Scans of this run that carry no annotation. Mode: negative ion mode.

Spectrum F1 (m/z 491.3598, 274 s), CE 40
m/z | 70.326 | 104.062 | 106.189 | 137.760 | 141.485 | 167.689 | 301.786
norm. int. | 73 | 73 | 65 | 69 | 63 | 86 | 100

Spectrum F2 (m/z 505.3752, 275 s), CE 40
m/z | 59.013 | 301.783 | 331.267 | 445.355
norm. int. | 100 | 9 | 3 | 7

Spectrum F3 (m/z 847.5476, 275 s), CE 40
m/z | 78.958 | 96.969 | 152.995 | 199.766 | 241.012 | 267.233 | 281.249 | 283.245 | 301.780 | 307.264 | 309.280 | 327.234 | 642.649 | 847.542
norm. int. | 36 | 7 | 16 | 7 | 19 | 23 | 27 | 12 | 13 | 12 | 100 | 40 | 8 | 73

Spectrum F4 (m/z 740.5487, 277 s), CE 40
m/z | 78.958 | 152.994 | 171.005 | 241.217 | 288.293 | 301.795 | 740.546
norm. int. | 16 | 13 | 4 | 45 | 100 | 6 | 51

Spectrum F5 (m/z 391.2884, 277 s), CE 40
m/z | 59.013 | 64.987 | 102.025 | 231.957 | 301.799 | 324.794
norm. int. | 100 | 3 | 3 | 3 | 5 | 3

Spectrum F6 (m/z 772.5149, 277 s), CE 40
m/z | 78.958 | 152.995 | 163.843 | 251.201 | 253.217 | 267.236 | 281.250 | 295.266 | 301.787 | 369.105 | 417.242 | 671.451 | 685.480 | 772.518
norm. int. | 65 | 46 | 17 | 22 | 29 | 32 | 100 | 20 | 35 | 15 | 28 | 16 | 47 | 16

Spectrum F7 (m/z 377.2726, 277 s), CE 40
m/z | 105.918 | 118.124 | 236.966 | 301.800
norm. int. | 55 | 60 | 63 | 100

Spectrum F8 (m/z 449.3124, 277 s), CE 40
m/z | 55.714 | 56.640 | 58.341 | 58.481 | 59.422 | 62.450 | 63.677 | 84.694 | 88.740 | 105.640 | 128.120 | 191.362 | 301.787
norm. int. | 39 | 37 | 43 | 45 | 40 | 40 | 38 | 41 | 43 | 45 | 46 | 44 | 100

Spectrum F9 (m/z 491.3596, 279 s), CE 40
m/z | 52.483 | 68.552 | 85.440 | 100.387 | 110.226 | 127.871 | 132.342 | 144.869 | 245.432 | 301.795
norm. int. | 20 | 19 | 20 | 18 | 18 | 20 | 19 | 18 | 20 | 100

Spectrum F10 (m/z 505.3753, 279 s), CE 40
m/z | 59.013 | 301.784 | 445.353
norm. int. | 100 | 6 | 8

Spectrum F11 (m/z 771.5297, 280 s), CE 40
m/z | 78.958 | 253.217 | 279.234 | 281.250 | 301.784 | 434.085 | 435.300 | 714.507
norm. int. | 13 | 100 | 11 | 17 | 11 | 9 | 7 | 28

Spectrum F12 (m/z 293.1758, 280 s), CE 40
m/z | 71.013 | 96.959 | 136.088 | 177.092 | 192.115 | 193.159 | 194.975 | 220.146 | 221.154 | 236.105 | 249.186 | 277.813 | 293.176
norm. int. | 7 | 7 | 24 | 5 | 20 | 54 | 5 | 51 | 100 | 71 | 17 | 4 | 43

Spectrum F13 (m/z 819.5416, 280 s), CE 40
m/z | 78.958 | 142.181 | 154.975 | 192.899 | 241.011 | 253.216 | 301.784 | 403.263 | 819.545
norm. int. | 77 | 18 | 14 | 18 | 27 | 77 | 27 | 43 | 100

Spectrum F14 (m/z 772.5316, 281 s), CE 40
m/z | 78.958 | 152.995 | 253.217 | 254.221 | 281.248 | 295.265 | 301.799 | 417.243 | 431.256 | 598.099 | 685.483 | 698.507 | 715.513 | 772.523
norm. int. | 100 | 62 | 81 | 42 | 91 | 30 | 21 | 18 | 20 | 17 | 74 | 17 | 42 | 40

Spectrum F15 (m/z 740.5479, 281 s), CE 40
m/z | 78.958 | 152.995 | 171.005 | 215.925 | 241.217 | 280.790 | 288.292 | 301.784 | 562.105 | 740.547
norm. int. | 18 | 11 | 5 | 5 | 44 | 4 | 100 | 18 | 4 | 45

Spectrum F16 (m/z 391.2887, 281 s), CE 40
m/z | 59.013 | 83.938 | 301.810 | 375.375
norm. int. | 100 | 4 | 10 | 3

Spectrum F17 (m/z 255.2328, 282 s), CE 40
m/z | 63.810 | 255.233
norm. int. | 1 | 100

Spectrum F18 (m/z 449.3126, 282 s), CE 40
m/z | 54.007 | 265.162 | 301.773 | 301.812
norm. int. | 40 | 51 | 79 | 100

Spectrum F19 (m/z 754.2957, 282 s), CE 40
m/z | 237.838 | 301.806 | 312.291 | 442.798
norm. int. | 9 | 13 | 100 | 10

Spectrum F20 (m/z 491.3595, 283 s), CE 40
m/z | 70.417 | 82.718 | 105.304 | 158.735 | 301.785 | 326.040
norm. int. | 26 | 21 | 26 | 23 | 100 | 22

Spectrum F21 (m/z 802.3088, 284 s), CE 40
m/z | 85.066 | 115.041 | 137.970 | 201.246 | 204.170 | 261.000 | 277.902 | 301.800 | 367.358 | 604.771 | 671.664 | 692.339 | 770.347
norm. int. | 8 | 9 | 8 | 9 | 8 | 9 | 7 | 13 | 100 | 9 | 8 | 86 | 9

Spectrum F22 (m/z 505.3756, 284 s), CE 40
m/z | 59.013 | 313.257 | 445.355
norm. int. | 100 | 2 | 6

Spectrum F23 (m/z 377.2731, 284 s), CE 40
m/z | 58.237 | 66.538 | 68.467 | 77.639 | 88.326 | 105.163 | 116.485 | 128.820 | 154.955 | 218.962 | 301.796
norm. int. | 59 | 64 | 62 | 65 | 58 | 66 | 66 | 68 | 59 | 77 | 100

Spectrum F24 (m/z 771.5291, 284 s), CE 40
m/z | 75.897 | 78.958 | 157.960 | 253.217 | 272.083 | 279.230 | 281.247 | 301.766 | 301.803 | 714.507
norm. int. | 8 | 27 | 10 | 100 | 11 | 8 | 21 | 16 | 31 | 45

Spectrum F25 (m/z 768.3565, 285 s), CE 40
m/z | 73.057 | 301.794 | 553.427 | 628.565
norm. int. | 77 | 100 | 80 | 73

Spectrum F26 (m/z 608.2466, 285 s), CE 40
m/z | 217.969 | 283.264 | 301.803 | 306.213 | 500.846 | 608.245
norm. int. | 2 | 100 | 8 | 2 | 2 | 39

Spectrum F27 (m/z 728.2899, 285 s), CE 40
m/z | 53.030 | 68.902 | 268.895 | 301.808 | 358.025 | 359.009 | 629.338
norm. int. | 54 | 60 | 68 | 100 | 62 | 62 | 75

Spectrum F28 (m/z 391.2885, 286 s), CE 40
m/z | 59.013 | 66.972 | 144.991 | 256.852 | 301.773 | 301.814 | 321.725
norm. int. | 100 | 3 | 3 | 3 | 11 | 6 | 3

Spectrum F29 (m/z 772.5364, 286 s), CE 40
m/z | 78.957 | 113.026 | 152.995 | 171.118 | 253.218 | 254.222 | 281.249 | 295.265 | 301.773 | 301.813 | 570.126 | 685.481 | 715.511 | 737.238
norm. int. | 66 | 18 | 27 | 15 | 100 | 79 | 32 | 17 | 32 | 33 | 17 | 44 | 60 | 17

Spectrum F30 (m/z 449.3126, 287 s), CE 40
m/z | 66.049 | 301.770 | 301.809 | 376.008
norm. int. | 45 | 100 | 85 | 44

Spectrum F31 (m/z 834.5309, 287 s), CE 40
m/z | 59.012 | 78.958 | 152.995 | 196.126 | 283.264 | 301.782 | 419.256 | 437.268 | 581.413 | 747.494
norm. int. | 10 | 56 | 50 | 8 | 100 | 13 | 37 | 12 | 8 | 25

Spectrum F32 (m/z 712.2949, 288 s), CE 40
m/z | 55.184 | 104.718 | 133.006 | 187.336 | 293.328 | 301.797 | 346.621
norm. int. | 59 | 63 | 52 | 64 | 65 | 100 | 65

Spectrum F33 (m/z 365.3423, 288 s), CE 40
m/z | 51.265 | 75.749 | 91.339 | 105.040 | 148.444 | 157.291 | 258.525 | 301.782 | 365.342
norm. int. | 1 | 1 | 1 | 1 | 2 | 1 | 1 | 5 | 100

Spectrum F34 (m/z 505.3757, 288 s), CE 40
m/z | 59.013 | 331.268 | 445.354
norm. int. | 100 | 2 | 8

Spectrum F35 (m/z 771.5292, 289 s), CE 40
m/z | 78.958 | 164.921 | 209.798 | 220.119 | 253.218 | 255.233 | 301.768 | 301.804 | 305.248 | 649.135 | 714.502 | 771.533
norm. int. | 33 | 22 | 20 | 22 | 100 | 39 | 27 | 47 | 58 | 22 | 33 | 26

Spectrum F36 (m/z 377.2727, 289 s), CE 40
m/z | 115.034 | 143.848 | 212.121 | 301.791
norm. int. | 52 | 51 | 65 | 100

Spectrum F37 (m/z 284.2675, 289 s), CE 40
m/z | 58.702 | 118.592 | 118.665 | 153.880 | 210.797 | 284.268
norm. int. | 5 | 5 | 5 | 5 | 6 | 100

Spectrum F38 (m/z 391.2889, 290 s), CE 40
m/z | 59.013 | 65.893 | 301.773 | 301.813 | 317.828 | 333.718
norm. int. | 100 | 4 | 7 | 9 | 4 | 4

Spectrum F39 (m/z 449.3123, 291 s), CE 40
m/z | 123.016 | 301.783 | 311.860 | 405.290
norm. int. | 19 | 100 | 20 | 20

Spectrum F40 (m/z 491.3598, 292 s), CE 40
m/z | 54.604 | 70.783 | 79.556 | 86.941 | 141.586 | 301.799
norm. int. | 49 | 54 | 50 | 54 | 59 | 100

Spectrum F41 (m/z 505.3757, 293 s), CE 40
m/z | 59.013 | 331.268 | 445.354
norm. int. | 100 | 3 | 7

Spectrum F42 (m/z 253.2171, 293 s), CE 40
m/z | 107.141 | 253.217
norm. int. | 1 | 100

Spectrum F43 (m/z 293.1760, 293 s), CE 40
m/z | 79.956 | 96.959 | 104.980 | 130.005 | 136.088 | 192.115 | 193.159 | 205.122 | 220.146 | 221.154 | 236.105 | 249.186 | 293.177
norm. int. | 5 | 9 | 4 | 4 | 26 | 24 | 54 | 4 | 52 | 100 | 63 | 15 | 44

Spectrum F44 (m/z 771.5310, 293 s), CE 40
m/z | 242.832 | 253.217 | 253.756 | 265.876 | 268.014 | 301.784 | 714.511
norm. int. | 24 | 100 | 23 | 22 | 23 | 53 | 33

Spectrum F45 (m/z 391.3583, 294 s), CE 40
m/z | 59.013 | 86.019 | 152.844 | 154.170 | 301.793 | 391.358
norm. int. | 54 | 2 | 2 | 2 | 3 | 100

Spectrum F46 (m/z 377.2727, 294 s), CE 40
m/z | 86.024 | 92.905 | 202.082 | 301.795
norm. int. | 52 | 50 | 54 | 100

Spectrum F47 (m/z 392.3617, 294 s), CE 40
m/z | 59.013 | 216.253 | 266.322 | 301.770 | 301.804 | 385.258 | 392.361
norm. int. | 27 | 3 | 3 | 5 | 6 | 4 | 100

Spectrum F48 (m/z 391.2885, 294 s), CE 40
m/z | 59.013 | 175.225 | 301.769 | 301.811 | 384.395
norm. int. | 100 | 3 | 7 | 9 | 3

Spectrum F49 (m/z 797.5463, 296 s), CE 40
m/z | 73.046 | 279.235 | 301.787 | 523.938 | 634.560 | 740.520
norm. int. | 44 | 100 | 64 | 52 | 44 | 57

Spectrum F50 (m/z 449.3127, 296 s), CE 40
m/z | 51.541 | 54.527 | 95.148 | 125.043 | 254.413 | 301.795
norm. int. | 17 | 17 | 20 | 18 | 18 | 100

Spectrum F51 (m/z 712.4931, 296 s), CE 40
m/z | 78.958 | 83.112 | 250.827 | 253.217 | 279.233 | 301.796 | 449.213 | 707.861 | 712.493
norm. int. | 18 | 11 | 12 | 100 | 86 | 58 | 13 | 14 | 44

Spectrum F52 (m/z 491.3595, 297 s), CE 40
m/z | 52.063 | 59.013 | 116.149 | 301.776 | 321.742
norm. int. | 25 | 26 | 24 | 100 | 29

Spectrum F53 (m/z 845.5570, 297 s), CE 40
m/z | 78.958 | 112.118 | 241.013 | 301.773 | 301.808 | 305.250 | 346.333 | 377.247 | 448.685 | 845.560
norm. int. | 100 | 11 | 31 | 15 | 11 | 51 | 13 | 36 | 13 | 78

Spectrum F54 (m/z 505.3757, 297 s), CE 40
m/z | 59.013 | 331.271 | 445.353
norm. int. | 100 | 3 | 6

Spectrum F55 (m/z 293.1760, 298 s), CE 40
m/z | 71.013 | 96.959 | 136.088 | 177.091 | 192.114 | 193.159 | 220.146 | 221.154 | 236.105 | 249.187 | 293.176
norm. int. | 6 | 15 | 26 | 7 | 23 | 54 | 56 | 100 | 69 | 20 | 49

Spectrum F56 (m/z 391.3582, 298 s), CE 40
m/z | 59.013 | 301.763 | 301.805 | 391.358
norm. int. | 59 | 3 | 7 | 100

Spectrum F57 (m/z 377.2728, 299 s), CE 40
m/z | 51.806 | 54.240 | 60.426 | 64.941 | 70.647 | 151.173 | 301.781
norm. int. | 60 | 74 | 55 | 60 | 84 | 69 | 100

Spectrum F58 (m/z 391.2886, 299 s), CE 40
m/z | 59.013 | 98.890 | 301.802
norm. int. | 100 | 3 | 13

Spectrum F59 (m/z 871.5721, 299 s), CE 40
m/z | 78.958 | 149.138 | 241.013 | 301.801 | 305.249 | 403.261 | 871.575
norm. int. | 88 | 11 | 15 | 13 | 38 | 29 | 100

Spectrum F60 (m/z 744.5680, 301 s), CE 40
m/z | 52.057 | 69.084 | 78.958 | 93.064 | 96.968 | 168.042 | 168.886 | 254.249 | 301.791 | 327.234 | 412.817 | 687.545
norm. int. | 3 | 3 | 100 | 3 | 5 | 25 | 3 | 9 | 16 | 6 | 3 | 75

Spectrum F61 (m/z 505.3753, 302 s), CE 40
m/z | 59.013 | 301.774 | 301.814 | 331.269 | 445.353
norm. int. | 100 | 5 | 3 | 2 | 9

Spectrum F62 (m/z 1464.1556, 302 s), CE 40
m/z | 168.042 | 283.264 | 301.788 | 673.485 | 687.545 | 760.510 | 761.507
norm. int. | 29 | 3 | 4 | 2 | 100 | 2 | 2

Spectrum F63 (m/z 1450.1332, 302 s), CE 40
m/z | 168.042 | 169.046 | 301.774 | 301.816 | 687.545 | 688.549 | 747.572 | 748.570
norm. int. | 52 | 3 | 4 | 3 | 100 | 83 | 3 | 2

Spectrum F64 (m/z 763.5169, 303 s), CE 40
m/z | 59.013 | 78.958 | 80.962 | 168.042 | 169.046 | 170.047 | 687.549 | 688.547 | 689.552
norm. int. | 5 | 100 | 6 | 26 | 5 | 2 | 3 | 9 | 62

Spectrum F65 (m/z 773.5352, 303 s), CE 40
m/z | 78.958 | 152.995 | 171.006 | 191.052 | 253.217 | 279.233 | 281.248 | 283.264 | 301.809 | 307.264 | 341.085 | 531.368 | 622.334 | 773.533
norm. int. | 18 | 14 | 5 | 6 | 6 | 24 | 100 | 8 | 5 | 9 | 5 | 5 | 5 | 45

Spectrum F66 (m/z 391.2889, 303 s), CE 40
m/z | 51.081 | 58.986 | 59.013 | 89.086 | 301.772 | 301.814
norm. int. | 5 | 6 | 100 | 6 | 18 | 11

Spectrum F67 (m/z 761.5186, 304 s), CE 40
m/z | 59.013 | 78.958 | 122.984 | 168.042 | 301.805 | 687.545
norm. int. | 5 | 100 | 2 | 27 | 2 | 71

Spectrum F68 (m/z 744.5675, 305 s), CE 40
m/z | 78.958 | 168.042 | 233.965 | 239.239 | 301.792 | 343.388 | 375.233 | 401.844 | 657.487 | 687.545
norm. int. | 97 | 25 | 3 | 7 | 12 | 2 | 7 | 3 | 7 | 100

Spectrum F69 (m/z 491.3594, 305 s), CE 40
m/z | 123.138 | 221.118 | 301.775 | 301.817 | 412.956
norm. int. | 29 | 34 | 100 | 56 | 38

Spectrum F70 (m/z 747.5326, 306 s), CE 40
m/z | 78.958 | 168.042 | 227.201 | 687.545
norm. int. | 100 | 30 | 2 | 73

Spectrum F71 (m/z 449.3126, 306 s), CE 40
m/z | 59.382 | 71.249 | 109.439 | 154.696 | 163.388 | 182.619 | 263.750 | 301.797
norm. int. | 80 | 71 | 68 | 71 | 76 | 66 | 77 | 100

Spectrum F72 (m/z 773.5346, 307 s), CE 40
m/z | 78.958 | 85.948 | 152.995 | 171.005 | 255.234 | 279.206 | 279.233 | 279.268 | 281.249 | 283.264 | 301.794 | 307.265 | 419.258 | 773.534
norm. int. | 30 | 2 | 24 | 3 | 5 | 2 | 100 | 3 | 59 | 41 | 3 | 14 | 3 | 75

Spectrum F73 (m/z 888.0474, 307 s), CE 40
m/z | 78.958 | 96.968 | 152.995 | 223.001 | 241.012 | 259.022 | 283.264 | 283.299 | 284.268 | 301.778 | 305.249 | 306.252 | 419.256 | 581.311
norm. int. | 100 | 22 | 29 | 9 | 51 | 4 | 69 | 3 | 5 | 6 | 52 | 3 | 12 | 7

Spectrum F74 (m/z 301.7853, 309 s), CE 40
m/z | 54.862 | 56.999 | 91.373 | 118.823 | 179.007 | 271.434 | 290.561
norm. int. | 88 | 81 | 94 | 83 | 100 | 97 | 93

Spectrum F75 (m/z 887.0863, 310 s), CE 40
m/z | 63.071 | 78.958 | 96.969 | 128.022 | 152.995 | 223.001 | 241.012 | 283.264 | 305.249 | 419.260 | 581.310 | 614.149 | 752.737 | 880.237
norm. int. | 3 | 100 | 23 | 3 | 28 | 5 | 46 | 64 | 54 | 12 | 8 | 3 | 4 | 3

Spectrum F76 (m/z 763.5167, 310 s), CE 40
m/z | 78.958 | 152.995 | 255.233 | 269.248 | 279.233 | 281.249 | 282.252 | 283.264 | 284.267 | 301.217 | 302.220 | 303.232 | 304.236 | 676.492
norm. int. | 100 | 43 | 22 | 18 | 15 | 36 | 34 | 37 | 23 | 20 | 16 | 40 | 23 | 42

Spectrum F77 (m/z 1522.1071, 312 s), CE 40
m/z | 168.042 | 227.201 | 253.217 | 255.233 | 281.249 | 301.798 | 716.525
norm. int. | 2 | 10 | 59 | 34 | 14 | 5 | 100

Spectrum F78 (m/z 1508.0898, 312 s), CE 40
m/z | 168.042 | 224.068 | 227.201 | 253.217 | 255.233 | 281.249 | 716.525 | 776.546
norm. int. | 2 | 3 | 9 | 54 | 29 | 11 | 100 | 7

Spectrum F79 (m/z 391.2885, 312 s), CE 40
m/z | 59.013 | 234.740 | 265.853 | 273.108 | 301.766 | 301.806 | 333.399
norm. int. | 100 | 4 | 4 | 4 | 9 | 15 | 4

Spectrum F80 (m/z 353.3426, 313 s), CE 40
m/z | 96.959 | 118.074 | 140.043 | 178.978 | 286.792 | 353.342
norm. int. | 10 | 6 | 6 | 7 | 6 | 100

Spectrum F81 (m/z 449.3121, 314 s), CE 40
m/z | 52.018 | 60.088 | 67.054 | 301.794
norm. int. | 26 | 24 | 25 | 100

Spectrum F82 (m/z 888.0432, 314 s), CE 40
m/z | 78.958 | 96.968 | 152.995 | 223.000 | 241.012 | 259.021 | 283.264 | 284.268 | 305.248 | 305.286 | 306.252 | 419.258 | 581.308 | 603.303
norm. int. | 100 | 22 | 28 | 12 | 55 | 5 | 87 | 8 | 50 | 3 | 5 | 12 | 12 | 3

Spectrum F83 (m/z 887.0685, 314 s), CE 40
m/z | 78.958 | 96.969 | 96.975 | 152.995 | 157.896 | 223.001 | 241.012 | 283.264 | 301.781 | 305.248 | 386.169 | 419.256 | 581.312 | 870.833
norm. int. | 100 | 22 | 3 | 24 | 3 | 10 | 41 | 69 | 6 | 39 | 3 | 10 | 8 | 3

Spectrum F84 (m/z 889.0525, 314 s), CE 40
m/z | 78.958 | 96.969 | 152.995 | 223.002 | 241.012 | 242.016 | 283.264 | 284.268 | 285.271 | 305.248 | 306.251 | 419.259 | 581.314 | 582.315
norm. int. | 100 | 17 | 31 | 6 | 38 | 7 | 53 | 31 | 4 | 32 | 22 | 5 | 5 | 8

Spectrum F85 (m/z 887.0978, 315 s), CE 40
m/z | 78.958 | 83.069 | 96.969 | 141.977 | 152.995 | 223.001 | 241.011 | 259.024 | 283.264 | 301.803 | 305.249 | 315.049 | 419.258 | 581.306
norm. int. | 100 | 3 | 25 | 3 | 27 | 10 | 49 | 5 | 84 | 4 | 55 | 5 | 10 | 15

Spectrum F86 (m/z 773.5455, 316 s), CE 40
m/z | 78.958 | 137.116 | 253.217 | 255.233 | 281.247 | 301.812 | 347.918 | 672.390 | 716.525
norm. int. | 24 | 7 | 100 | 56 | 12 | 8 | 8 | 8 | 56

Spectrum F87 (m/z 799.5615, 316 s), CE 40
m/z | 78.958 | 79.934 | 118.059 | 253.218 | 281.249 | 301.781 | 407.856 | 457.750 | 742.536
norm. int. | 22 | 9 | 10 | 100 | 98 | 44 | 11 | 10 | 63

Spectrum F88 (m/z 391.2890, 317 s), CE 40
m/z | 59.013 | 86.023 | 169.071 | 301.780
norm. int. | 100 | 5 | 4 | 12

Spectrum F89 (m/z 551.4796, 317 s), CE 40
m/z | 62.897 | 68.070 | 85.262 | 170.367 | 301.803 | 345.542
norm. int. | 58 | 58 | 71 | 64 | 100 | 56

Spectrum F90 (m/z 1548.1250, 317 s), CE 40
m/z | 168.043 | 253.186 | 253.217 | 253.248 | 255.233 | 281.249 | 301.797 | 716.525 | 742.540 | 790.559 | 816.573
norm. int. | 4 | 3 | 100 | 3 | 30 | 41 | 7 | 68 | 79 | 3 | 3

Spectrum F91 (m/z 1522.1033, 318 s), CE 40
m/z | 168.042 | 224.069 | 253.217 | 255.233 | 301.799 | 480.310 | 689.560 | 690.565 | 716.525 | 790.550
norm. int. | 6 | 2 | 71 | 44 | 6 | 2 | 5 | 4 | 100 | 3

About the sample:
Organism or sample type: Homo sapiens
Instrument: Thermo Q Exactive HF hybrid Orbitrap
This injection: material: A549 cells; treatment: mock infection (DMEM only); strain: A549; time: 4 days
Study: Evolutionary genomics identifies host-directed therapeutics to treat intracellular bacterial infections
